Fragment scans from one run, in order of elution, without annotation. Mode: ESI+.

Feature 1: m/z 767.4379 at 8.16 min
- s [>30%]: 245.1140
- m [5-30%]: 70.0645 86.0959 211.1444 227.1050 228.1357 229.1559 246.1184 310.2113 344.1818 455.2639 583.3258 710.4205 711.4269 767.4331
- w [<5%]: 101.0718 148.0604 155.0820 230.1144

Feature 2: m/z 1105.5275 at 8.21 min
- s [>30%]: 1105.5352
- w [<5%]: 344.1835

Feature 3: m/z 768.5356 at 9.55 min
- s [>30%]: 376.2605 398.2422
- m [5-30%]: 377.2632 393.2868
- w [<5%]: 394.2885 395.2337 582.8591

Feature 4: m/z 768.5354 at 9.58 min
- s [>30%]: 376.2601 398.2421
- m [5-30%]: 377.2637 393.2864 395.2343
- w [<5%]: 394.2870 395.7368 404.2391 582.8593 583.3604

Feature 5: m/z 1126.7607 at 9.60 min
- s [>30%]: 376.2595
- m [5-30%]: 377.2630 751.5086 752.5116
- w [<5%]: 378.2661 394.2701 753.5141

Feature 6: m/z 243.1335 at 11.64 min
- s [>30%]: 243.1346
- m [5-30%]: 120.0823
- w [<5%]: 154.0744

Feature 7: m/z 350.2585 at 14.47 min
- s [>30%]: 112.0282 131.0019 295.1967 350.2586
- m [5-30%]: 103.0229 112.9910 149.0134 223.0517 231.1440 313.2065 331.2144

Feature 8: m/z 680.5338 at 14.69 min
- s [>30%]: 350.2576 353.2657
- m [5-30%]: 231.1432 350.7593 351.2600 354.2694 515.3945 515.8961 516.3977
- w [<5%]: 387.2414

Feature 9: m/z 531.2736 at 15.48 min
- s [>30%]: 119.0859
- m [5-30%]: 120.0888 133.0656 531.2769
- w [<5%]: 135.0821 263.1285

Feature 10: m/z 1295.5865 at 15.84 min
- s [>30%]: 659.2880 660.2907 1295.5907
- m [5-30%]: 637.3076 661.2961 977.4368 977.9396 978.4423 1293.6162
- w [<5%]: 638.3127 659.7839 974.9581 975.4613 978.9393 1293.0953

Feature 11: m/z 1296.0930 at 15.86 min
- s [>30%]: 659.2878 660.2911 1296.0931
- m [5-30%]: 661.2973 977.4344 977.9388 978.4417
- w [<5%]: 637.3033 659.7870 978.9432

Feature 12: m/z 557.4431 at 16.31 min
- s [>30%]: 245.1593 378.2881 378.7900 557.4417
- m [5-30%]: 85.1006 95.0858 112.0280 131.0020 223.0497 254.1648 323.2260 341.2365 341.3060 359.2454 379.2917 415.2729 433.2842
- w [<5%]: 149.0130 208.1406 246.1641 342.2390 416.2749

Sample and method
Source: Burkholderia
MS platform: impact
Sample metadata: medium: LB; strain: Burkholderia dolosa AU1058; extract: solid-phase extraction; time: 48 h
Data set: Burkholderia trimethoprim LB
MassIVE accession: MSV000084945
